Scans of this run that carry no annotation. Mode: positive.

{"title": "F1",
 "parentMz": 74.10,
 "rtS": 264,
 "mzs": [56.0506, 74.0974],
 "intensities": [743, 999]}

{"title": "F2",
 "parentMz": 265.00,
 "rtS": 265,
 "mzs": [188.9308, 204.2522, 223.9772, 241.9880, 256.0041, 265.0040],
 "intensities": [22, 24, 362, 999, 275, 736]}

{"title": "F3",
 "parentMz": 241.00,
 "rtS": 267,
 "mzs": [68.8804, 97.0279, 212.8477, 213.9930, 223.9773, 232.0039, 241.0038],
 "intensities": [53, 82, 66, 260, 108, 87, 999]}

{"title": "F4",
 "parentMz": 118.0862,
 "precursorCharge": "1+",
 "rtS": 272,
 "mzs": [56.0152, 58.0663, 59.0501, 59.0740, 118.0868],
 "intensities": [11, 118, 86, 100, 999]}

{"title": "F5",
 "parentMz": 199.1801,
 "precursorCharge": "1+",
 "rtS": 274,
 "mzs": [58.0662, 69.0709, 74.0973, 83.0862, 100.0765, 111.1176, 199.1809],
 "intensities": [66, 209, 999, 37, 264, 148, 183]}

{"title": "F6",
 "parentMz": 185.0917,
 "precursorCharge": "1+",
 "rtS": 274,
 "mzs": [102.0920, 103.0953, 121.0764, 137.0716, 167.0821, 185.0927],
 "intensities": [956, 102, 26, 50, 60, 999]}

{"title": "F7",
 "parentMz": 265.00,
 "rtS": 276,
 "mzs": [69.9965, 70.0638, 211.0067, 223.9774, 241.9877, 256.0040, 265.0035],
 "intensities": [30, 26, 31, 411, 999, 283, 836]}

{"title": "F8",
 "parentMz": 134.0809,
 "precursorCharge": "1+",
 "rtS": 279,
 "mzs": [56.0505, 74.0610, 88.0401, 98.0972, 102.0556, 116.0711, 116.1075, 134.0816],
 "intensities": [183, 999, 40, 148, 35, 38, 31, 89]}

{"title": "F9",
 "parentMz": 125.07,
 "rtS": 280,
 "mzs": [69.0456, 97.0401, 108.0687, 111.0212, 125.0714],
 "intensities": [57, 109, 40, 179, 999]}

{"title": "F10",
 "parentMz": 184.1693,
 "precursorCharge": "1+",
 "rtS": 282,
 "mzs": [102.0921, 103.0955, 184.1700],
 "intensities": [999, 39, 126]}

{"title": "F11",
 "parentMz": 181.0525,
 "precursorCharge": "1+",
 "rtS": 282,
 "mzs": [61.0294, 65.0066, 69.0345, 71.0501, 75.0272, 81.0340, 87.0271, 87.0454, 99.0450, 100.0517, 103.0221, 113.9621, 127.8734, 133.0321, 163.0428, 181.0529],
 "intensities": [65, 43, 999, 56, 36, 33, 56, 29, 33, 29, 34, 37, 25, 154, 158, 43]}

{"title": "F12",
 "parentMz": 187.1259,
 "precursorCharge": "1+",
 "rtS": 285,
 "mzs": [83.0864, 88.0223, 100.0764, 169.0969, 187.1263],
 "intensities": [77, 999, 82, 154, 393]}

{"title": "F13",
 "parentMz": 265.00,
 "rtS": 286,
 "mzs": [113.0413, 212.8447, 223.9772, 241.9878, 251.9122, 256.0032, 265.0038],
 "intensities": [34, 32, 369, 999, 36, 305, 946]}

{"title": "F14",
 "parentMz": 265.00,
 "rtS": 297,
 "mzs": [63.9748, 223.9772, 241.9881, 256.0037, 258.3053, 265.0036],
 "intensities": [46, 406, 999, 340, 55, 980]}

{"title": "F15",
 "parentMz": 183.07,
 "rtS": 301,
 "mzs": [71.0500, 83.0500, 101.0603, 102.0920, 165.0582, 183.0684],
 "intensities": [41, 73, 129, 999, 55, 28]}

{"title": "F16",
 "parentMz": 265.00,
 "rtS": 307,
 "mzs": [72.0819, 72.9034, 75.0290, 223.9767, 241.9876, 256.0026, 265.0038],
 "intensities": [40, 32, 37, 366, 999, 235, 801]}

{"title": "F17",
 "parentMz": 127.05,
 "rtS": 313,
 "mzs": [54.0350, 67.8857, 72.0457, 81.0456, 81.0708, 83.0612, 85.0301, 99.0562, 100.0762, 108.0561, 109.0403, 109.0767, 111.0557, 127.0506],
 "intensities": [18, 13, 18, 243, 17, 132, 15, 17, 31, 92, 192, 54, 16, 999]}

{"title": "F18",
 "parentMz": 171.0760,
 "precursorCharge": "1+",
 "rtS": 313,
 "mzs": [55.0552, 69.0457, 72.0454, 81.0454, 83.0862, 89.0717, 95.0611, 107.0609, 111.0559, 123.0558, 123.0925, 125.0715, 128.0708, 135.0553, 153.0663, 153.1026, 171.0768],
 "intensities": [10, 10, 170, 12, 36, 315, 9, 112, 11, 106, 14, 41, 14, 13, 55, 11, 999]}

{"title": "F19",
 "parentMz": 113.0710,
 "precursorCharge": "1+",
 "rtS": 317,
 "mzs": [68.0504, 69.0708, 70.0297, 71.0613, 95.0611, 96.0088, 96.0689, 113.0715],
 "intensities": [42, 14, 153, 672, 495, 67, 408, 999]}

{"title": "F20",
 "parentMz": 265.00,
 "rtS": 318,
 "mzs": [72.0816, 196.9660, 205.9647, 223.9775, 241.9879, 242.0126, 256.0034],
 "intensities": [21, 22, 21, 440, 999, 36, 234]}

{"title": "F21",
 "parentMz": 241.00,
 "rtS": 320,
 "mzs": [60.0455, 113.1270, 126.0667, 173.8444, 213.9933, 223.9778, 232.0045],
 "intensities": [111, 48, 999, 46, 349, 118, 324]}

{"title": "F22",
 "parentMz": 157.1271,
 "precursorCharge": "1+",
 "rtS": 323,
 "mzs": [97.0291, 139.1172, 140.1202, 157.1277],
 "intensities": [39, 999, 35, 523]}

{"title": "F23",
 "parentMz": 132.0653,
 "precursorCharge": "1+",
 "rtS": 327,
 "mzs": [58.0662, 60.0455, 68.0504, 72.0454, 73.0294, 84.0453, 85.0293, 86.0610, 96.0453, 114.0557, 132.0660],
 "intensities": [38, 999, 67, 69, 138, 35, 34, 54, 22, 61, 209]}

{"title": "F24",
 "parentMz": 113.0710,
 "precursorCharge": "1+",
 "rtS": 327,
 "mzs": [68.0504, 70.0298, 95.0611, 96.0639, 113.0716],
 "intensities": [92, 31, 999, 28, 468]}

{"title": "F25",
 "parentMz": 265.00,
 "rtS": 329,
 "mzs": [223.9775, 241.9642, 241.9879, 256.0035, 265.0040],
 "intensities": [568, 41, 999, 239, 821]}

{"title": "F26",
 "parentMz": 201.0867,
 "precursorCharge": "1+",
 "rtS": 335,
 "mzs": [59.0361, 81.0457, 99.0564, 123.0558, 130.0501, 132.0658, 137.0713, 147.0552, 159.0923, 165.0664, 183.0771, 201.0876],
 "intensities": [13, 116, 18, 20, 22, 27, 35, 19, 75, 101, 308, 999]}

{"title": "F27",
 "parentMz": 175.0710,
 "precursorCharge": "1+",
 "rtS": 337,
 "mzs": [50.9080, 60.0454, 69.0345, 84.0453, 85.0291, 87.0449, 97.0293, 98.0606, 98.9850, 100.0402, 114.0556, 126.0559, 127.0002, 127.0505, 132.0660, 157.0611, 158.0821, 168.1578],
 "intensities": [26, 112, 58, 999, 32, 120, 42, 221, 114, 147, 180, 49, 27, 137, 47, 51, 32, 27]}

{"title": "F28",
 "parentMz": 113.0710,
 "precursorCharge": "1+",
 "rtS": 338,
 "mzs": [68.0505, 70.0298, 84.0453, 95.0611, 96.0452, 96.0646, 113.0716],
 "intensities": [107, 32, 33, 999, 25, 26, 421]}

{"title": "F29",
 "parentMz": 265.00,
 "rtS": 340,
 "mzs": [151.1369, 223.9773, 241.9879, 251.9825, 256.0036],
 "intensities": [25, 542, 999, 33, 242]}

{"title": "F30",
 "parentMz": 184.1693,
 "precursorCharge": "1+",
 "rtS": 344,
 "mzs": [72.0454, 102.0920, 104.1076, 128.1074, 129.1110, 162.0549, 184.1701],
 "intensities": [143, 503, 84, 999, 33, 33, 113]}

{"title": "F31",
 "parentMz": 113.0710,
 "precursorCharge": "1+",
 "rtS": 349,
 "mzs": [67.0551, 68.0505, 70.0297, 71.0502, 84.0453, 95.0611, 96.0645, 113.0715],
 "intensities": [33, 234, 39, 33, 34, 999, 44, 384]}

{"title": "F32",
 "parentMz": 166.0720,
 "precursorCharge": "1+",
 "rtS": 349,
 "mzs": [67.0552, 74.0248, 81.0705, 93.0706, 107.0865, 137.0949, 149.0244, 166.0730],
 "intensities": [20, 39, 40, 23, 29, 25, 42, 999]}

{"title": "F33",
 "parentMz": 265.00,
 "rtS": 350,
 "mzs": [59.9412, 161.1426, 196.9674, 216.9765, 223.9771, 241.9880, 256.0033],
 "intensities": [21, 20, 22, 20, 515, 999, 302]}

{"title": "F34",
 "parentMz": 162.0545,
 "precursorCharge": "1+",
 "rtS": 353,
 "mzs": [56.0822, 61.0296, 85.0292, 87.0450, 105.0342, 144.0657, 162.0554],
 "intensities": [28, 37, 212, 127, 131, 46, 999]}

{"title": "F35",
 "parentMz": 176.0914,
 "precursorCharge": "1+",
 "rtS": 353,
 "mzs": [69.0345, 70.0661, 87.0449, 90.0557, 96.0451, 98.0608, 99.0640, 114.0558, 116.0712, 117.0341, 126.0554, 145.0287, 149.0601, 158.0816, 176.0926],
 "intensities": [31, 22, 580, 159, 26, 999, 24, 24, 72, 34, 319, 196, 29, 65, 102]}

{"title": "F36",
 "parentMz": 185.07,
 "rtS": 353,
 "mzs": [56.0505, 72.0453, 102.0919, 103.0954, 104.1077, 128.0710, 128.1073, 129.1111, 135.0555, 140.0708, 144.0656, 162.0552, 163.0575, 185.0715],
 "intensities": [23, 100, 710, 36, 40, 106, 659, 68, 32, 191, 30, 999, 20, 100]}

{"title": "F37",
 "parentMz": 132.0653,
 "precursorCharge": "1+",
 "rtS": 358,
 "mzs": [55.0189, 57.0346, 58.0662, 59.0740, 60.0454, 61.0293, 68.0504, 69.0345, 71.0136, 72.0453, 73.0293, 84.0453, 85.0293, 86.0609, 97.0291, 114.0555, 132.0659],
 "intensities": [72, 126, 247, 147, 999, 38, 51, 103, 38, 284, 243, 31, 131, 64, 24, 117, 236]}

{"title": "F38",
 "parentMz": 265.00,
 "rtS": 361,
 "mzs": [128.1683, 196.9667, 223.9772, 240.7520, 241.9879, 256.0043],
 "intensities": [22, 35, 642, 25, 999, 299]}

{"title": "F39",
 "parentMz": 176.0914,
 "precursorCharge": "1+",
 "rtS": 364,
 "mzs": [60.0455, 69.0345, 70.0660, 84.0451, 87.0449, 90.0558, 98.0608, 99.0640, 116.0713, 117.0343, 126.0555, 134.0815, 145.0288, 158.0816, 176.0925],
 "intensities": [48, 33, 36, 28, 671, 169, 999, 35, 97, 33, 330, 38, 134, 93, 121]}

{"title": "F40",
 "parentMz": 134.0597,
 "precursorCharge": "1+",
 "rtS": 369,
 "mzs": [53.0397, 55.0189, 56.0507, 57.0346, 61.0294, 69.0345, 73.0294, 74.0610, 79.0552, 85.0293, 91.0550, 93.0706, 105.0705, 106.0658, 107.0499, 107.0862, 116.0503, 134.0605],
 "intensities": [34, 111, 36, 176, 56, 120, 177, 165, 196, 60, 295, 105, 44, 440, 23, 69, 132, 999]}

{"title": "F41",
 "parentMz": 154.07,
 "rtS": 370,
 "mzs": [59.0739, 69.0708, 95.0499, 95.0611, 109.0513, 110.0355, 111.0387, 126.0779, 127.0815, 128.0457, 136.0146, 136.0621, 154.0727],
 "intensities": [22, 35, 21, 40, 36, 321, 31, 999, 26, 79, 32, 285, 889]}

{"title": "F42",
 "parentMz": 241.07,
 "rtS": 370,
 "mzs": [57.0345, 60.0452, 69.0345, 73.0294, 81.0344, 85.0295, 87.0449, 91.0549, 97.0292, 99.0449, 109.0288, 115.0395, 123.0444, 127.0395, 213.9933, 223.9776, 232.0045, 241.0709],
 "intensities": [27, 32, 999, 224, 146, 111, 33, 34, 960, 95, 91, 52, 52, 139, 119, 64, 108, 81]}

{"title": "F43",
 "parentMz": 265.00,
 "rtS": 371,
 "mzs": [196.9680, 223.9774, 241.9880, 256.0033, 265.0039],
 "intensities": [23, 599, 999, 217, 874]}

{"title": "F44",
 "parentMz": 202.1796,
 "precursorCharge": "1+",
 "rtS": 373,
 "mzs": [57.0709, 62.0610, 81.0708, 85.0657, 95.0863, 102.0919, 119.0863, 123.1173, 145.1017, 146.1180, 174.0558, 202.1805],
 "intensities": [74, 999, 51, 32, 26, 93, 25, 146, 23, 44, 29, 160]}

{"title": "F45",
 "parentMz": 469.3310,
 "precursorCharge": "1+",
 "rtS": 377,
 "mzs": [81.0708, 95.0862, 107.0862, 109.1017, 119.0860, 121.1016, 133.1017, 134.0604, 145.1018, 147.1167, 175.1486, 185.1332, 187.1481, 205.1590, 213.1281, 223.1698, 231.1382, 469.3322],
 "intensities": [266, 406, 295, 410, 299, 308, 286, 242, 348, 429, 383, 312, 552, 999, 326, 816, 519, 942]}

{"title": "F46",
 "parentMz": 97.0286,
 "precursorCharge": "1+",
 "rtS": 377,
 "mzs": [53.0033, 69.0344, 70.0661, 71.0135, 97.0291],
 "intensities": [56, 205, 10, 14, 999]}

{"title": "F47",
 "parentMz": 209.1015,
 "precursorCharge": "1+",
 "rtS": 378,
 "mzs": [59.0501, 77.0605, 87.0449, 89.0604, 94.0659, 103.0396, 103.0756, 107.0710, 118.0656, 120.0449, 146.0605, 163.0971, 164.0715, 209.1042],
 "intensities": [270, 157, 842, 359, 73, 999, 192, 47, 26, 125, 114, 312, 24, 270]}

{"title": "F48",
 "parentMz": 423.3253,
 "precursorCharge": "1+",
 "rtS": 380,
 "mzs": [81.0706, 93.0705, 95.0862, 107.0860, 109.1018, 119.0860, 133.1016, 135.1175, 145.1013, 147.1170, 173.1332, 175.1489, 185.1326, 199.1488, 203.1440, 205.1589, 405.3151, 423.3266],
 "intensities": [384, 147, 515, 175, 176, 361, 168, 160, 165, 354, 332, 271, 175, 368, 151, 288, 318, 999]}

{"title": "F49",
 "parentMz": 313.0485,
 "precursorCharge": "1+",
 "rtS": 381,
 "mzs": [74.0245, 91.0549, 166.0503, 180.0121, 197.0145, 210.0222, 212.0379, 213.0408, 313.0497],
 "intensities": [64, 90, 23, 43, 93, 411, 999, 68, 204]}

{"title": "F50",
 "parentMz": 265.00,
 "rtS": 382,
 "mzs": [196.9673, 223.9775, 241.9879, 256.0040, 265.0039],
 "intensities": [25, 471, 999, 238, 888]}

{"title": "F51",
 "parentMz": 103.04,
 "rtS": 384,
 "mzs": [58.0662, 72.0817, 74.0973, 75.1006, 103.0396],
 "intensities": [375, 165, 999, 68, 110]}

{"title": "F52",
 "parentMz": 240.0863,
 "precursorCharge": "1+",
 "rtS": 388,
 "mzs": [58.0299, 60.0454, 69.0343, 73.0293, 91.0549, 97.0291, 104.0349, 107.0497, 119.0496, 127.0399, 137.0602, 137.0713, 147.0444, 150.0555, 151.0630, 213.9934, 223.9767, 232.0034],
 "intensities": [62, 274, 392, 54, 192, 324, 999, 677, 416, 54, 238, 67, 221, 69, 172, 138, 52, 154]}

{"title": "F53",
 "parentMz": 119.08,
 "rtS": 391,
 "mzs": [58.0662, 59.0740, 60.0772],
 "intensities": [941, 999, 64]}

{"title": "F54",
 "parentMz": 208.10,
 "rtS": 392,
 "mzs": [58.0663, 59.0502, 77.0606, 87.0448, 89.0604, 103.0396, 103.0758, 107.0706, 133.0863, 163.0969, 191.0342, 208.1006],
 "intensities": [10, 128, 101, 380, 183, 445, 78, 51, 10, 163, 125, 999]}

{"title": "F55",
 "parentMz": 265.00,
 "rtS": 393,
 "mzs": [196.9661, 223.9774, 241.9877, 256.0038, 265.0039],
 "intensities": [33, 348, 999, 239, 714]}

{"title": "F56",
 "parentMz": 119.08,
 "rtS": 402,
 "mzs": [58.0662, 59.0740, 60.0773],
 "intensities": [999, 951, 87]}

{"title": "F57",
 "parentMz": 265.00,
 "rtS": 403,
 "mzs": [80.9163, 223.9773, 239.7484, 241.9878, 256.0028, 265.0036],
 "intensities": [41, 386, 51, 999, 175, 739]}

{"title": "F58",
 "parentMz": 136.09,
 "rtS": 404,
 "mzs": [69.0456, 95.0610, 96.0649, 119.0606, 136.0873],
 "intensities": [42, 999, 23, 37, 328]}

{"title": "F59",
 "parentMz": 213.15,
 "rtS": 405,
 "mzs": [65.0249, 88.0765, 107.0291, 195.1438, 213.1537],
 "intensities": [41, 236, 44, 205, 999]}

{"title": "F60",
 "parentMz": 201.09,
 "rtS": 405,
 "mzs": [62.0611, 85.0657, 100.0767, 102.0920, 111.0560, 119.0610, 123.1172, 137.0715, 165.0662, 183.0763, 201.0875],
 "intensities": [214, 18, 10, 495, 12, 11, 11, 12, 47, 11, 999]}

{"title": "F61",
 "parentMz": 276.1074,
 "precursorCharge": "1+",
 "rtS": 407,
 "mzs": [96.0454, 97.1018, 98.0605, 126.0553, 133.0863, 138.0553, 139.0586, 144.0659, 168.0663, 186.0770, 276.1088],
 "intensities": [21, 27, 76, 264, 26, 999, 42, 208, 249, 129, 26]}

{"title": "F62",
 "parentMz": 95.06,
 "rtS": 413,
 "mzs": [54.0349, 67.0552, 68.0505, 93.0710, 95.0612],
 "intensities": [214, 41, 229, 14, 999]}

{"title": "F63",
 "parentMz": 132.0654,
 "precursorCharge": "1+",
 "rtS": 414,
 "mzs": [58.0662, 60.0455, 68.0505, 72.0453, 73.0295, 85.0292, 86.0609, 86.0972, 96.0454, 114.0555, 132.0659],
 "intensities": [29, 999, 32, 77, 120, 28, 35, 94, 22, 62, 206]}

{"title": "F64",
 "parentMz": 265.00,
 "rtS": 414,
 "mzs": [65.9754, 86.9622, 92.0063, 223.9774, 241.9883, 256.0034, 265.0039],
 "intensities": [36, 40, 42, 386, 999, 290, 807]}

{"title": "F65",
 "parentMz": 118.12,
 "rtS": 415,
 "mzs": [58.0662, 59.0740, 72.0818, 100.1129, 118.1232],
 "intensities": [999, 898, 444, 142, 342]}

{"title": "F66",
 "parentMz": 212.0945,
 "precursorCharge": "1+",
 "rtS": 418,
 "mzs": [52.9489, 54.0222, 73.0151, 79.8880, 82.0535, 90.0921, 140.1739, 212.0961],
 "intensities": [35, 36, 50, 39, 79, 109, 45, 999]}

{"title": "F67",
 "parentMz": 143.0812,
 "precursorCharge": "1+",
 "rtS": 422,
 "mzs": [55.0553, 55.9183, 58.0661, 60.0454, 62.0611, 74.0818, 81.0456, 83.0864, 95.0612, 104.8761, 120.8381, 125.0715, 126.0744, 143.0819],
 "intensities": [77, 30, 46, 98, 384, 31, 869, 188, 628, 36, 40, 903, 44, 999]}

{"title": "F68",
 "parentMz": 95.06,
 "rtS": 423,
 "mzs": [54.0350, 67.0554, 68.0505, 95.0611],
 "intensities": [205, 23, 273, 999]}

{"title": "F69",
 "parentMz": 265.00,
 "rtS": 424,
 "mzs": [109.8491, 110.9064, 167.2143, 223.9772, 241.9880, 256.0038, 265.0035],
 "intensities": [37, 31, 31, 293, 999, 252, 716]}

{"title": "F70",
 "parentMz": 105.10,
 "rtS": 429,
 "mzs": [58.0661, 60.0818, 61.0852],
 "intensities": [94, 999, 56]}

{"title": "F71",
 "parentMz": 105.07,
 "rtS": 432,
 "mzs": [58.0662, 60.0818, 61.0851],
 "intensities": [85, 999, 81]}

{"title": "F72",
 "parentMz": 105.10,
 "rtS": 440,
 "mzs": [58.0661, 60.0818, 61.0851],
 "intensities": [81, 999, 65]}

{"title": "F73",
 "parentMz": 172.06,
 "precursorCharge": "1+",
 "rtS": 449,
 "mzs": [56.0505, 72.0453, 82.0296, 82.0659, 84.0452, 89.0717, 98.0608, 100.0400, 100.0762, 110.0605, 126.0554, 128.0346, 144.0659, 154.0502, 172.0608],
 "intensities": [48, 212, 233, 167, 143, 251, 164, 239, 62, 66, 999, 607, 75, 301, 577]}

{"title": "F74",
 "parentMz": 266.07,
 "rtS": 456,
 "mzs": [134.0328],
 "intensities": [999]}

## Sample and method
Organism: Caulobacter_sp
Acquired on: Q Exactive
Study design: Heterotrophic bacterial isolates from Avena (oat) rhizosphere were grown in plant exudate medium to study which exudate compounds they take up. Spent medium of each isolate is compared with a control spent medium without bacteria.
Preparation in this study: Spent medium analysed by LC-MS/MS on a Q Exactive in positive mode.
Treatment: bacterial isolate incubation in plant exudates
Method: Q Exactive, positive mode, LC-MS/MS
Strain: URHA0033
Material: spent medium
Data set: Avena isolates exudates uptake
Keywords: Avena, isolates, exudates, uptake
Accession: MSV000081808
